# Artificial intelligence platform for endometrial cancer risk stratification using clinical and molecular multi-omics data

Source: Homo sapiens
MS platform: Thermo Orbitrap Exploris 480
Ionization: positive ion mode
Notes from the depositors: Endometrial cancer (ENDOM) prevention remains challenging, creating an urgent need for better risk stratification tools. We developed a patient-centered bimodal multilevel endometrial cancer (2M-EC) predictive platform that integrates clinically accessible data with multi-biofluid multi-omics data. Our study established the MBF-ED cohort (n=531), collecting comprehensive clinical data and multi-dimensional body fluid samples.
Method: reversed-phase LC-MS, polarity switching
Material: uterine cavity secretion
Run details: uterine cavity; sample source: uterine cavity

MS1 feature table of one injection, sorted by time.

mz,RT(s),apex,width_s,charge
338.824,41,2.5e6,2,-
362.868,41,2.5e6,3,-
360.871,41,2.5e6,3,-
216.015,41,2.4e6,3,-
458.848,41,2.4e6,4,-
476.788,41,2.4e6,2,-
618.747,41,2.3e6,3,-
558.791,41,2.3e6,3,-
552.718,41,2.3e6,2,-
414.753,41,2.1e6,2,-
224.904,41,2.0e6,3,-
562.786,41,2.0e6,3,-
576.762,41,2.0e6,3,-
504.827,41,2.0e6,3,-
518.804,41,1.9e6,3,-
296.839,41,1.9e6,3,-
362.095,41,1.8e6,3,-
554.715,41,1.8e6,2,-
138.906,41,1.8e6,3,-
197.101,41,1.7e6,3,-
472.712,41,1.6e6,2,-
252.858,41,1.5e6,3,-
376.845,41,1.5e6,3,-
178.946,41,1.5e6,9,-
282.862,41,1.5e6,3,-
274.792,41,1.3e6,3,-
214.836,41,1.3e6,3,-
140.903,41,1.2e6,3,-
254.855,41,1.2e6,3,-
200.859,41,1.1e6,2,-
340.821,41,1.1e6,2,-
530.671,41,1.1e6,3,-
354.798,41,8.9e5,3,-
318.887,41,8.8e5,3,-
116.891,41,8.4e5,4,-
485.820,41,7.9e5,3,-
320.884,41,7.4e5,3,-
463.773,41,7.2e5,3,-
285.996,41,6.8e5,8,-
602.804,41,6.7e5,4,-
